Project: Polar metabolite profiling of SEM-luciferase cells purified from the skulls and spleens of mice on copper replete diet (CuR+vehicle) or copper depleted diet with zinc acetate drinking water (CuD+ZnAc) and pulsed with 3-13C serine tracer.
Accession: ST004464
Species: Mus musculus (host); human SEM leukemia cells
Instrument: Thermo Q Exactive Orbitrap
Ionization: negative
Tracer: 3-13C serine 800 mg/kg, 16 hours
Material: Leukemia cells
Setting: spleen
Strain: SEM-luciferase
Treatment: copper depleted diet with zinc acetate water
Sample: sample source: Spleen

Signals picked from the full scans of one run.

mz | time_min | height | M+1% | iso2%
135.035 | 10.47 | 1.5e6 | 13 | -
72.993 | 10.47 | 1.3e6 | - | -
508.998 | 10.47 | 4.3e5 | - | -
533.207 | 10.47 | 3.9e5 | - | -
310.989 | 10.47 | 3.5e5 | - | -
198.005 | 10.47 | 3.0e5 | - | -
261.026 | 10.47 | 2.8e5 | - | -
795.058 | 10.47 | 2.3e5 | - | -
561.911 | 10.47 | 2.1e5 | - | -
130.051 | 10.47 | 1.4e5 | - | -
135.072 | 10.49 | 3.7e5 | - | -
459.002 | 10.49 | 3.4e5 | - | -
528.977 | 10.49 | 2.6e5 | - | -
184.002 | 10.49 | 2.6e5 | - | -
179.036 | 10.49 | 2.4e5 | - | -
327.182 | 10.49 | 2.2e5 | - | -
399.043 | 10.49 | 2.0e5 | - | -
170.958 | 10.49 | 1.8e5 | - | -
124.008 | 10.49 | 1.8e5 | - | -
328.939 | 10.49 | 1.5e5 | - | -
282.021 | 10.51 | 3.3e6 | 18 | -
229.036 | 10.51 | 3.1e5 | - | -
207.051 | 10.51 | 2.3e5 | - | -
331.032 | 10.51 | 2.1e5 | - | -
114.937 | 10.51 | 1.8e5 | - | -
171.067 | 10.51 | 1.6e5 | - | -
104.036 | 10.51 | 1.6e5 | - | -
261.949 | 10.53 | 3.0e6 | 8 | 11
378.038 | 10.53 | 9.0e5 | - | -
379.090 | 10.53 | 7.2e5 | - | -
483.045 | 10.53 | 5.3e5 | - | -
587.032 | 10.53 | 5.0e5 | - | -
519.192 | 10.53 | 3.7e5 | - | -
189.052 | 10.53 | 2.2e5 | - | -
317.053 | 10.53 | 1.8e5 | - | -
195.030 | 10.53 | 1.8e5 | - | -
157.087 | 10.53 | 1.8e5 | - | -
243.015 | 10.55 | 8.3e5 | - | -
289.116 | 10.55 | 3.2e5 | - | -
239.004 | 10.55 | 2.1e5 | - | -
164.036 | 10.55 | 1.9e5 | - | -
267.037 | 10.57 | 5.9e5 | - | -
180.522 | 10.57 | 2.7e5 | - | -
198.004 | 10.57 | 2.3e5 | - | -
359.991 | 10.57 | 2.3e5 | - | -
321.028 | 10.57 | 2.2e5 | - | -
203.020 | 10.57 | 1.7e5 | - | -
215.057 | 10.57 | 1.7e5 | - | -
213.078 | 10.57 | 1.2e5 | - | -
323.030 | 10.59 | 8.7e5 | - | -
424.979 | 10.59 | 4.3e5 | - | -
182.976 | 10.59 | 2.1e5 | - | -
200.994 | 10.59 | 1.9e5 | - | -
298.158 | 10.59 | 1.8e5 | - | -
224.057 | 10.59 | 1.6e5 | - | -
93.035 | 10.59 | 1.5e5 | - | -
166.052 | 10.59 | 1.5e5 | - | -
116.007 | 10.59 | 1.5e5 | - | -
379.034 | 10.60 | 3.2e6 | 17 | -
175.036 | 10.60 | 6.3e5 | - | -
297.245 | 10.60 | 2.3e5 | - | -
113.036 | 10.60 | 1.9e5 | - | -
223.026 | 10.60 | 1.3e5 | - | -
243.052 | 10.60 | 1.2e5 | - | -
154.981 | 10.60 | 1.2e5 | - | -
170.046 | 10.60 | 1.1e5 | - | -
197.984 | 10.64 | 2.0e6 | - | -
138.020 | 10.64 | 1.5e6 | - | -
113.000 | 10.64 | 2.0e5 | - | -
143.072 | 10.64 | 2.0e5 | - | -
95.014 | 10.64 | 1.8e5 | - | -
299.881 | 10.64 | 1.7e5 | - | -
177.020 | 10.64 | 1.7e5 | - | -
665.218 | 10.64 | 1.7e5 | - | -
157.051 | 10.64 | 1.4e5 | - | -
363.039 | 10.66 | 3.1e6 | - | -
145.015 | 10.66 | 2.9e6 | - | -
197.978 | 10.66 | 1.2e6 | - | -
241.013 | 10.66 | 9.7e5 | - | -
602.989 | 10.66 | 9.6e5 | - | -
424.043 | 10.66 | 4.7e5 | - | -
570.075 | 10.66 | 2.5e5 | - | -
269.213 | 10.66 | 2.4e5 | - | -
272.001 | 10.66 | 2.1e5 | - | -
310.051 | 10.66 | 1.9e5 | - | -
193.015 | 10.66 | 1.5e5 | - | -
215.021 | 10.66 | 1.5e5 | - | -
580.027 | 10.66 | 1.4e5 | - | -
287.042 | 10.66 | 1.4e5 | - | -
353.010 | 10.68 | 6.4e5 | - | -
445.065 | 10.68 | 2.0e5 | - | -
189.022 | 10.68 | 1.5e5 | - | -
109.030 | 10.68 | 1.3e5 | - | -
175.036 | 10.70 | 1.7e6 | - | -
372.005 | 10.70 | 5.0e5 | - | -
153.031 | 10.70 | 1.8e5 | - | -
206.164 | 10.70 | 1.4e5 | - | -
171.988 | 10.70 | 1.3e5 | - | -
132.031 | 10.72 | 2.1e6 | - | -
309.048 | 10.72 | 1.2e6 | - | -
362.043 | 10.72 | 7.1e5 | - | -
364.043 | 10.72 | 4.7e5 | - | -
171.030 | 10.72 | 2.7e5 | - | -
197.915 | 10.72 | 2.4e5 | - | -
100.004 | 10.72 | 2.1e5 | - | -
249.026 | 10.72 | 1.5e5 | - | -
493.066 | 10.72 | 1.2e5 | - | -
117.020 | 10.74 | 1.7e6 | - | -
461.059 | 10.74 | 7.5e5 | - | -
353.053 | 10.74 | 4.8e5 | - | -
335.044 | 10.74 | 2.4e5 | - | -
189.005 | 10.74 | 1.5e5 | - | -
144.976 | 10.74 | 1.4e5 | - | -
203.104 | 10.74 | 1.3e5 | - | -
87.009 | 10.76 | 1.7e6 | - | -
259.023 | 10.76 | 5.7e5 | - | -
237.125 | 10.76 | 2.2e5 | - | -
185.970 | 10.76 | 1.9e5 | - | -
197.969 | 10.76 | 1.9e5 | - | -
241.218 | 10.76 | 1.7e5 | - | -
96.985 | 10.76 | 1.7e5 | - | -
180.031 | 10.76 | 1.7e5 | - | -
417.069 | 10.76 | 1.2e5 | - | -
261.967 | 10.78 | 8.1e5 | - | -
263.042 | 10.78 | 3.0e5 | - | -
452.078 | 10.78 | 1.2e5 | - | -
243.975 | 10.78 | 1.2e5 | - | -
586.995 | 10.78 | 1.0e5 | - | -
299.042 | 10.80 | 3.7e5 | - | -
383.048 | 10.80 | 3.5e5 | - | -
291.037 | 10.80 | 2.3e5 | - | -
221.031 | 10.80 | 2.1e5 | - | -
163.077 | 10.80 | 2.0e5 | - | -
205.036 | 10.80 | 1.9e5 | - | -
215.057 | 10.80 | 1.9e5 | - | -
171.067 | 10.80 | 1.7e5 | - | -
185.083 | 10.80 | 1.5e5 | - | -
232.925 | 10.80 | 1.5e5 | - | -
299.881 | 10.80 | 1.2e5 | - | -
367.054 | 10.82 | 2.3e6 | 15 | -
281.053 | 10.82 | 3.0e5 | - | -
125.901 | 10.82 | 2.1e5 | - | -
394.940 | 10.82 | 2.0e5 | - | -
194.047 | 10.82 | 1.3e5 | - | -
226.997 | 10.82 | 1.2e5 | - | -
357.048 | 10.84 | 4.5e5 | - | -
408.061 | 10.84 | 3.1e5 | - | -
260.993 | 10.84 | 2.0e5 | - | -
465.090 | 10.86 | 2.4e5 | - | -
206.031 | 10.86 | 2.0e5 | - | -
505.085 | 10.86 | 1.2e5 | - | -
245.031 | 10.88 | 1.8e6 | 15 | -
451.075 | 10.88 | 5.7e5 | - | -
429.090 | 10.88 | 2.2e5 | - | -
198.955 | 10.88 | 1.6e5 | - | -
415.053 | 10.88 | 1.5e5 | - | -
168.031 | 10.88 | 1.5e5 | - | -
347.027 | 10.88 | 1.2e5 | - | -
254.990 | 10.88 | 1.2e5 | - | -
127.004 | 10.89 | 3.4e6 | - | -
341.074 | 10.89 | 2.5e6 | 13 | -
197.979 | 10.89 | 1.2e6 | - | -
334.011 | 10.89 | 7.2e5 | - | -
742.073 | 10.89 | 2.8e5 | - | -
291.018 | 10.89 | 2.7e5 | - | -
425.082 | 10.89 | 2.3e5 | - | -
142.051 | 10.89 | 2.2e5 | - | -
394.993 | 10.89 | 2.2e5 | - | -
539.071 | 10.89 | 2.1e5 | - | -
237.026 | 10.89 | 1.6e5 | - | -
207.052 | 10.89 | 1.6e5 | - | -
348.957 | 10.89 | 1.6e5 | - | -
377.037 | 10.89 | 1.5e5 | - | -
449.059 | 10.89 | 1.5e5 | - | -
219.052 | 10.89 | 1.4e5 | - | -
154.981 | 10.89 | 1.2e5 | - | -
155.018 | 10.89 | 1.1e5 | - | -
335.008 | 10.91 | 2.7e6 | 10 | -
275.042 | 10.91 | 9.2e5 | 14 | -
319.013 | 10.91 | 7.7e5 | - | -
396.972 | 10.91 | 4.0e5 | - | -
302.021 | 10.91 | 3.7e5 | - | -
461.905 | 10.91 | 2.5e5 | - | -
263.022 | 10.91 | 2.1e5 | - | -
195.031 | 10.91 | 2.0e5 | - | -
321.002 | 10.91 | 1.8e5 | - | -
139.976 | 10.91 | 1.8e5 | - | -
170.995 | 10.91 | 1.6e5 | - | -
157.088 | 10.91 | 1.6e5 | - | -
298.157 | 10.91 | 1.6e5 | - | -
136.962 | 10.91 | 1.2e5 | - | -
245.995 | 10.91 | 1.2e5 | - | -
403.054 | 10.91 | 1.2e5 | - | -
296.035 | 10.91 | 1.1e5 | - | -
114.937 | 10.91 | 1.1e5 | - | -
303.018 | 10.93 | 1.6e6 | 10 | -
337.023 | 10.93 | 4.8e5 | - | -
246.991 | 10.93 | 4.1e5 | - | -
293.141 | 10.93 | 1.3e5 | - | -
151.041 | 10.93 | 1.2e5 | - | -
149.010 | 10.95 | 5.6e5 | - | -
275.089 | 10.95 | 2.3e5 | - | -
94.993 | 10.95 | 2.1e5 | - | -
209.010 | 10.95 | 1.2e5 | - | -
295.032 | 10.97 | 1.1e6 | - | -
153.991 | 10.97 | 6.0e5 | - | -
175.062 | 10.97 | 2.2e5 | - | -
505.066 | 10.97 | 2.2e5 | - | -
135.051 | 10.97 | 1.9e5 | - | -
377.074 | 10.97 | 1.9e5 | - | -
160.026 | 10.97 | 1.4e5 | - | -
174.963 | 10.97 | 1.2e5 | - | -
343.032 | 10.99 | 5.3e5 | - | -
313.021 | 10.99 | 4.4e5 | - | -
303.085 | 10.99 | 3.9e5 | - | -
221.156 | 10.99 | 2.0e5 | - | -
380.987 | 10.99 | 1.4e5 | - | -
578.962 | 10.99 | 1.4e5 | - | -
87.045 | 10.99 | 1.3e5 | - | -
183.030 | 11.01 | 1.9e5 | - | -
393.069 | 11.01 | 1.5e5 | - | -
393.009 | 11.01 | 1.4e5 | - | -
331.032 | 11.01 | 1.3e5 | - | -
193.015 | 11.01 | 1.1e5 | - | -
184.986 | 11.03 | 1.4e6 | - | -
197.978 | 11.03 | 1.3e6 | - | -
459.907 | 11.03 | 3.7e5 | - | -
385.064 | 11.03 | 2.7e5 | - | -
154.063 | 11.03 | 1.8e5 | - | -
278.999 | 11.03 | 1.8e5 | - | -
166.052 | 11.03 | 1.6e5 | - | -
181.026 | 11.03 | 1.6e5 | - | -
169.051 | 11.03 | 1.6e5 | - | -
243.052 | 11.03 | 1.5e5 | - | -
513.092 | 11.03 | 1.5e5 | - | -
115.004 | 11.05 | 2.4e6 | - | -
460.902 | 11.05 | 1.2e6 | - | -
285.026 | 11.05 | 9.8e5 | - | -
426.071 | 11.05 | 6.7e5 | - | -
265.057 | 11.05 | 6.1e5 | - | -
235.047 | 11.05 | 4.2e5 | - | -
213.041 | 11.05 | 3.7e5 | - | -
322.045 | 11.05 | 3.5e5 | - | -
241.036 | 11.05 | 2.1e5 | - | -
410.961 | 11.05 | 2.1e5 | - | -
139.040 | 11.05 | 1.6e5 | - | -
186.042 | 11.05 | 1.2e5 | - | -
182.046 | 11.05 | 1.1e5 | - | -
153.991 | 11.07 | 6.7e5 | - | -
380.017 | 11.07 | 3.3e5 | - | -
201.005 | 11.07 | 2.8e5 | - | -
187.062 | 11.07 | 2.6e5 | - | -
423.995 | 11.07 | 2.0e5 | - | -
297.245 | 11.07 | 1.9e5 | - | -
130.999 | 11.07 | 1.9e5 | - | -
449.040 | 11.07 | 1.7e5 | - | -
213.079 | 11.07 | 1.6e5 | - | -
124.999 | 11.07 | 1.3e5 | - | -
172.959 | 11.09 | 6.9e5 | - | -
365.038 | 11.09 | 6.5e5 | - | -
541.087 | 11.09 | 3.2e5 | - | -
571.000 | 11.09 | 2.3e5 | - | -
95.014 | 11.09 | 1.3e5 | - | -
125.036 | 11.09 | 1.3e5 | - | -
198.000 | 11.11 | 4.0e5 | - | -
425.075 | 11.11 | 2.3e5 | - | -
558.115 | 11.11 | 1.5e5 | - | -
269.031 | 11.11 | 1.5e5 | - | -
237.078 | 11.11 | 1.3e5 | - | -
200.995 | 11.11 | 1.3e5 | - | -
144.976 | 11.11 | 1.2e5 | - | -
137.037 | 11.11 | 1.1e5 | - | -
523.076 | 11.13 | 4.2e5 | - | -
351.058 | 11.13 | 2.0e5 | - | -
157.051 | 11.13 | 1.6e5 | - | -
395.085 | 11.13 | 1.4e5 | - | -
154.981 | 11.13 | 1.2e5 | - | -
477.071 | 11.15 | 5.2e5 | - | -
197.911 | 11.15 | 3.6e5 | - | -
257.031 | 11.15 | 3.1e5 | - | -
375.039 | 11.15 | 2.7e5 | - | -
197.972 | 11.15 | 2.7e5 | - | -
171.067 | 11.15 | 2.3e5 | - | -
173.082 | 11.15 | 2.0e5 | - | -
180.031 | 11.15 | 1.9e5 | - | -
185.046 | 11.15 | 1.8e5 | - | -
196.062 | 11.15 | 1.6e5 | - | -
130.051 | 11.15 | 1.4e5 | - | -
365.074 | 11.15 | 1.2e5 | - | -
201.114 | 11.15 | 1.2e5 | - | -
87.009 | 11.17 | 1.7e6 | - | -
305.053 | 11.17 | 9.6e5 | 15 | -
279.037 | 11.17 | 8.4e5 | - | -
390.983 | 11.17 | 7.5e5 | - | -
270.993 | 11.17 | 4.5e5 | - | -
158.010 | 11.17 | 2.6e5 | - | -
335.044 | 11.17 | 2.3e5 | - | -
184.062 | 11.17 | 1.9e5 | - | -
203.057 | 11.17 | 1.8e5 | - | -
171.140 | 11.17 | 1.7e5 | - | -
199.025 | 11.17 | 1.6e5 | - | -
182.059 | 11.17 | 1.5e5 | - | -
82.961 | 11.17 | 1.4e5 | - | -
98.956 | 11.17 | 1.2e5 | - | -
312.009 | 11.19 | 6.8e5 | - | -
313.005 | 11.21 | 2.7e6 | - | -
110.991 | 11.21 | 2.1e6 | - | -
396.972 | 11.21 | 3.1e5 | - | -
140.981 | 11.21 | 2.8e5 | - | -
465.984 | 11.21 | 2.7e5 | - | -
182.029 | 11.21 | 1.4e5 | - | -
107.000 | 11.21 | 1.3e5 | - | -
171.988 | 11.21 | 1.2e5 | - | -
193.036 | 11.22 | 5.3e5 | - | -
237.125 | 11.22 | 2.2e5 | - | -
167.005 | 11.22 | 1.7e5 | - | -
82.996 | 11.22 | 1.4e5 | - | -
200.003 | 11.22 | 1.3e5 | - | -
150.002 | 11.22 | 1.3e5 | - | -
426.041 | 11.22 | 1.1e5 | - | -
409.101 | 11.24 | 1.3e6 | - | -
440.074 | 11.24 | 2.0e5 | - | -
202.073 | 11.24 | 1.7e5 | - | -
116.960 | 11.24 | 1.6e5 | - | -
241.218 | 11.24 | 1.5e5 | - | -
243.975 | 11.24 | 1.2e5 | - | -
236.106 | 11.24 | 1.1e5 | - | -
102.020 | 11.24 | 9.8e4 | - | -
127.004 | 11.26 | 3.4e6 | - | -
427.056 | 11.26 | 1.2e6 | - | -
112.988 | 11.26 | 1.2e6 | - | -
393.050 | 11.26 | 8.2e5 | 16 | -
441.071 | 11.26 | 7.7e5 | - | -
266.024 | 11.26 | 2.5e5 | - | -
392.054 | 11.26 | 2.5e5 | - | -
156.013 | 11.26 | 2.3e5 | - | -
259.008 | 11.26 | 2.3e5 | - | -
137.036 | 11.26 | 2.2e5 | - | -
423.060 | 11.26 | 1.8e5 | - | -
485.061 | 11.26 | 1.7e5 | - | -
81.046 | 11.26 | 1.5e5 | - | -
237.026 | 11.26 | 1.4e5 | - | -
123.995 | 11.26 | 1.1e5 | - | -
321.009 | 11.28 | 6.8e5 | - | -
381.050 | 11.28 | 4.8e5 | - | -
304.000 | 11.28 | 2.2e5 | - | -
232.010 | 11.28 | 1.8e5 | - | -
349.043 | 11.28 | 1.5e5 | - | -
340.984 | 11.28 | 1.4e5 | - | -
304.997 | 11.30 | 9.0e5 | - | -
100.988 | 11.30 | 4.9e5 | - | -
426.059 | 11.30 | 3.0e5 | - | -
441.051 | 11.30 | 2.2e5 | - | -
314.007 | 11.30 | 2.0e5 | - | -
194.047 | 11.30 | 1.9e5 | - | -
364.022 | 11.30 | 1.6e5 | - | -
121.041 | 11.30 | 1.6e5 | - | -
298.157 | 11.30 | 1.5e5 | - | -
347.027 | 11.30 | 1.5e5 | - | -
244.016 | 11.30 | 1.4e5 | - | -
108.046 | 11.30 | 1.2e5 | - | -
371.540 | 11.32 | 1.8e6 | 31 | -
277.019 | 11.32 | 3.4e5 | - | -
322.972 | 11.32 | 3.3e5 | - | -
432.986 | 11.32 | 2.7e5 | - | -
428.059 | 11.32 | 1.9e5 | - | -
96.960 | 11.34 | 2.3e6 | - | -
306.016 | 11.34 | 2.1e6 | - | -
744.089 | 11.34 | 1.6e6 | 30 | -
298.918 | 11.34 | 1.6e6 | - | -
186.965 | 11.34 | 6.4e5 | - | -
365.018 | 11.34 | 5.3e5 | - | -
202.942 | 11.34 | 4.7e5 | - | -
263.005 | 11.34 | 3.3e5 | - | -
283.068 | 11.34 | 2.5e5 | - | -
150.963 | 11.34 | 2.2e5 | - | -
203.984 | 11.34 | 1.9e5 | - | -
328.981 | 11.34 | 1.8e5 | - | -
282.958 | 11.34 | 1.7e5 | - | -
150.952 | 11.34 | 1.6e5 | - | -
228.922 | 11.34 | 1.5e5 | - | -
376.896 | 11.34 | 1.4e5 | - | -
299.917 | 11.34 | 1.4e5 | - | -
148.955 | 11.36 | 3.4e6 | - | -
115.004 | 11.36 | 2.3e6 | - | -
99.009 | 11.36 | 2.0e6 | 7 | -
110.970 | 11.36 | 2.0e6 | - | -
273.007 | 11.36 | 1.9e6 | 11 | -
200.966 | 11.36 | 1.7e6 | - | -
289.002 | 11.36 | 1.5e6 | 12 | -
132.995 | 11.36 | 8.7e5 | - | -
215.057 | 11.36 | 7.7e5 | - | -
263.022 | 11.36 | 5.2e5 | - | -
245.012 | 11.36 | 4.9e5 | - | -
175.018 | 11.36 | 4.5e5 | - | -
233.012 | 11.36 | 3.8e5 | - | -
312.944 | 11.36 | 3.4e5 | - | -
131.999 | 11.36 | 3.2e5 | - | -
510.958 | 11.36 | 2.5e5 | - | -
149.955 | 11.36 | 2.5e5 | - | -
